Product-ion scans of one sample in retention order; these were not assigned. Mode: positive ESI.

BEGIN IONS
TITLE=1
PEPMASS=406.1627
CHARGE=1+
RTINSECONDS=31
406.1624 100
389.1334 18
375.3018 6
374.4146 8
368.4252 7
336.1436 10
334.1289 8
309.1348 19
226.0863 14
214.0859 15
121.0507 8
96.0556 14
84.0557 7
END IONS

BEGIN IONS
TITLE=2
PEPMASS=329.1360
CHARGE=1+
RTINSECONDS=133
329.1359 100
245.1036 63
219.0984 3
135.0665 21
86.0965 3
END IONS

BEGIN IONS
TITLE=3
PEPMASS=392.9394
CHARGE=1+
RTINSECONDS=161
392.9395 11
333.8911 100
332.8873 25
312.0223 16
311.0130 6
269.9994 4
268.9938 3
252.9750 8
230.0978 3
191.8621 3
129.1021 3
120.0806 2
112.8668 3
86.0964 3
77.8992 2
61.0595 8
61.0530 5
60.0561 78
END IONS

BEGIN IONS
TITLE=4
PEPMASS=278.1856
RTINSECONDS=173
246.0875 100
216.0769 11
194.0812 8
188.0819 6
160.0394 5
57.0452 7
END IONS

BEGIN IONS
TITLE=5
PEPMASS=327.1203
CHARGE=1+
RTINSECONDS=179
327.1200 96
257.1033 100
205.0834 3
135.0664 34
END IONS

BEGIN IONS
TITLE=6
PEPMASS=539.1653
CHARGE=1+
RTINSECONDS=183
539.1633 15
453.9810 6
447.1167 8
385.1611 100
367.1508 24
339.1567 17
257.1037 22
254.7682 7
195.7907 8
135.0664 7
131.1684 6
END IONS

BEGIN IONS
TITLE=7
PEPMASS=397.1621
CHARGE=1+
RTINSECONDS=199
397.1631 100
380.1461 18
366.1296 6
341.1372 11
257.1033 28
244.0951 7
200.8811 5
188.2373 4
135.0672 6
123.8695 5
100.0815 6
96.0559 13
72.8857 4
END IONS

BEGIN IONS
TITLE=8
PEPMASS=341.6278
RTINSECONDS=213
258.1065 6
257.1033 100
219.0989 4
135.0665 44
135.0451 2
END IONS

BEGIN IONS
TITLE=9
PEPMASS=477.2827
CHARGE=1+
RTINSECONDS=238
477.2833 100
456.3010 5
407.1319 8
393.1592 11
389.1277 8
374.0583 6
330.7068 6
239.1950 6
135.0442 17
END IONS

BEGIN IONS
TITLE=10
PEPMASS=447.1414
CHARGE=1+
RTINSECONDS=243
447.1408 100
377.1245 51
255.0884 43
135.0445 29
132.0651 6
END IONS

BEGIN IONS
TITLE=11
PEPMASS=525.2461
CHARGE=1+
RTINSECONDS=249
525.2460 100
481.2180 8
341.1362 18
257.1036 29
180.9228 4
150.8868 4
135.0665 10
83.8667 4
78.9869 5
END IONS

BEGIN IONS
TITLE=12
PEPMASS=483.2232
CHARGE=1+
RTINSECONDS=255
366.1447 13
244.1077 3
122.0807 2
118.0863 100
91.8659 2
END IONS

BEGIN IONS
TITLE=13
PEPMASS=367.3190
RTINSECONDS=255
367.3169 3
245.1114 100
244.1082 52
243.0961 2
217.1167 6
216.1135 4
215.1011 2
203.0901 2
187.1060 2
186.1026 3
162.0631 3
161.0597 3
136.0474 4
135.0440 6
END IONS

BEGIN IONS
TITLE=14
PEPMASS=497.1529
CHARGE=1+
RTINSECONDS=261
497.1545 100
451.2350 8
413.1231 19
333.1350 15
293.1048 3
60.0250 2
END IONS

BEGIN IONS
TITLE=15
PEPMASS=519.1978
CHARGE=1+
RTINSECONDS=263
519.1991 100
485.8109 5
467.2205 6
391.1400 49
269.1031 31
155.8531 7
135.0443 7
115.9634 5
87.1149 5
57.0116 5
54.0523 5
END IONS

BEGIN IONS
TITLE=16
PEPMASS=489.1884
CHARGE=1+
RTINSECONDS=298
489.1884 100
441.7073 1
391.1403 36
386.2378 10
385.2346 3
366.9075 1
328.9728 1
269.1032 26
241.1099 2
211.0952 2
135.0441 3
93.0700 2
75.0158 1
71.0607 1
67.0545 1
END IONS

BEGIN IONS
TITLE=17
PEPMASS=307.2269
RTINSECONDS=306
307.2304 97
233.1899 32
215.1797 100
159.1170 30
145.1011 21
135.1169 28
133.1013 25
131.0854 46
121.1012 47
117.0697 25
109.1012 19
107.0855 23
105.0699 17
103.0390 38
95.0856 38
93.0699 31
91.0542 24
81.0700 39
79.0545 30
69.0702 18
67.0546 32
57.0340 27
END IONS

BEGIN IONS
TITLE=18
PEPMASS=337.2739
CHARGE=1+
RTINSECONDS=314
337.2713 51
263.2368 20
245.2257 29
175.1480 23
163.1481 30
161.1328 22
149.1323 36
147.1170 30
135.1169 43
133.1012 31
123.1164 20
121.1009 45
109.1011 61
107.0855 32
95.0855 94
93.0700 53
91.0542 24
83.0855 20
81.0700 100
79.0544 37
69.0703 26
67.0546 61
END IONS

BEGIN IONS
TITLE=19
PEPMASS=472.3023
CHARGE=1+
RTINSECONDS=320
472.3028 100
434.0197 3
369.2401 96
351.2302 16
286.2498 3
279.2948 3
126.0526 32
82.8845 3
81.0704 2
57.0339 2
END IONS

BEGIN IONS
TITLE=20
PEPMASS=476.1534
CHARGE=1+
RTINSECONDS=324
476.1567 100
392.1418 9
391.1398 3
354.1194 51
336.1081 3
324.1068 4
313.0915 2
310.1286 3
296.1136 7
282.1355 3
270.1049 5
269.9707 1
269.1034 23
267.0870 7
239.0933 3
237.0779 2
211.0969 2
161.0593 2
135.0440 10
131.0491 2
93.0694 1
67.0544 2
END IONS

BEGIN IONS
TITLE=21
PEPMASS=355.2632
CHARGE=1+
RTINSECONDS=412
355.2659 100
145.1008 18
131.0856 19
123.1167 25
117.0697 22
109.1012 38
107.0855 21
99.0802 30
97.1012 30
95.0854 88
93.0700 27
91.0544 25
85.1013 45
83.0856 29
81.0700 75
79.0543 17
71.0859 95
69.0702 31
67.0545 42
57.0703 87
57.0339 25
55.0548 21
END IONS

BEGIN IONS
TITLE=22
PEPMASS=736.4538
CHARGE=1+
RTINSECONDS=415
736.4583 37
675.2903 9
346.9055 8
341.1361 87
312.1337 21
257.1030 100
245.0592 7
219.0993 16
184.0733 13
135.0662 40
135.0438 20
129.1098 7
121.9213 7
118.1128 7
104.9769 8
END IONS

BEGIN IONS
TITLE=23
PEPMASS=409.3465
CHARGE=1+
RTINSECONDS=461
409.3503 80
391.3369 55
293.2261 46
253.1950 42
251.1792 32
239.1794 28
225.1639 42
213.1636 38
211.1481 49
199.1481 45
197.1324 39
185.1324 38
183.1169 30
159.1168 29
157.1013 42
123.1167 28
109.1012 46
97.1012 36
95.0855 47
83.0856 53
81.0700 49
69.0702 100
END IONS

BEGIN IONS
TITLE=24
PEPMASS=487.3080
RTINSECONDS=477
487.3147 27
469.3023 4
213.9621 2
196.9585 6
182.9792 16
181.9715 12
180.9637 7
142.9482 4
141.9402 8
124.9375 100
122.9785 3
104.9680 5
95.0854 3
83.0855 4
81.0700 3
69.0702 6
67.0546 2
55.0547 4
END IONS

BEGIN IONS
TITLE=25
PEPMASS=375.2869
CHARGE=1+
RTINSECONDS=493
375.2908 100
295.6747 5
251.1802 7
249.1647 10
223.1481 6
164.8206 5
157.1021 5
123.1164 4
95.0856 7
83.0859 5
81.0701 7
69.0702 10
67.0545 7
60.9917 4
55.0546 5
END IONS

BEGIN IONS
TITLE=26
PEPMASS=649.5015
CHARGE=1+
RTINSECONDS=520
649.5009 39
454.5334 3
395.2766 100
377.2670 11
295.1862 3
255.1578 3
235.2450 2
END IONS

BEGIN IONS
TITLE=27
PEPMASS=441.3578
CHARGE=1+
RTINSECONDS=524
441.3542 100
277.1342 7
276.7161 8
197.1601 6
181.2020 8
172.9576 7
83.0853 8
69.0703 11
68.8855 6
55.0546 6
END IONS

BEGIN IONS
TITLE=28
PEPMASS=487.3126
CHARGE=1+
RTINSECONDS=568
487.3125 100
469.3036 7
420.9191 6
283.8130 6
276.7359 6
270.7889 6
249.8778 6
130.0353 7
122.9787 7
104.9679 20
95.0859 8
83.0856 11
69.0700 12
55.0546 10
END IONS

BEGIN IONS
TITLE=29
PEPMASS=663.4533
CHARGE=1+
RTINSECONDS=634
607.3939 20
551.3273 51
495.2658 100
461.1653 5
439.2034 78
383.1395 47
374.8219 6
327.0779 46
279.9294 5
94.0453 5
57.0704 35
END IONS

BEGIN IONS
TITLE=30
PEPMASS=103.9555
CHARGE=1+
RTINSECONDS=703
62.9295 100
60.0812 6
END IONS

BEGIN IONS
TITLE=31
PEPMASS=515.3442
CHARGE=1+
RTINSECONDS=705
515.3423 100
497.3384 7
475.0740 6
452.3178 7
403.7237 6
339.1053 8
298.2374 7
202.8552 6
163.8317 7
122.9784 11
107.1062 6
104.9679 12
83.0857 7
81.0697 9
69.0702 13
55.0546 9
END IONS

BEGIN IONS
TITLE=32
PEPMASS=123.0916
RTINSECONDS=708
123.0915 100
108.9575 1
90.9476 2
82.0652 2
72.9373 2
END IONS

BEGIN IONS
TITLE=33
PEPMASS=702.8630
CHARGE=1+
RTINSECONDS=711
362.9253 10
294.9379 3
226.9515 100
158.9640 65
90.9767 58
END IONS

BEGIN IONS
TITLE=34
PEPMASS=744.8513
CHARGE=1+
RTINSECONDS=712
641.6570 3
405.7302 3
404.9131 7
336.9260 30
330.0208 3
226.9528 5
200.9521 100
158.9641 6
90.9766 6
87.0563 3
68.9940 2
64.9778 57
END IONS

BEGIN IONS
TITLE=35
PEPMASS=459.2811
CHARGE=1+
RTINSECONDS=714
459.2804 100
441.2712 16
398.4439 6
183.9994 5
155.9633 5
122.9793 8
121.8445 4
109.1012 7
104.9682 10
95.0857 7
91.8641 5
83.0856 6
81.0702 9
69.0702 16
55.0548 11
END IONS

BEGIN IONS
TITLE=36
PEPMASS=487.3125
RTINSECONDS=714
487.3120 100
469.3015 10
318.1968 6
253.8824 7
122.9785 9
104.9680 6
100.8623 5
95.0855 10
83.0856 8
81.0698 6
69.0701 12
67.0548 6
55.0546 14
END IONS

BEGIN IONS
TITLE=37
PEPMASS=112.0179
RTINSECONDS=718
106.9629 13
98.0072 42
97.0095 2
89.0020 100
88.9524 50
88.0043 6
79.9966 3
70.9421 74
END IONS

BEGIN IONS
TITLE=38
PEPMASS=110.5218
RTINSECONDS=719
108.9582 3
97.0095 18
96.0093 5
90.9477 5
88.0042 53
87.0041 100
77.9989 22
72.9373 5
END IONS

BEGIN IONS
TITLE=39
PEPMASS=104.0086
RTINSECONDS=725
99.0032 9
97.0076 100
78.9972 15
62.9295 55
60.9869 5
58.0656 3
END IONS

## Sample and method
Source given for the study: environmental samples
Acquired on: Q Exactive
Run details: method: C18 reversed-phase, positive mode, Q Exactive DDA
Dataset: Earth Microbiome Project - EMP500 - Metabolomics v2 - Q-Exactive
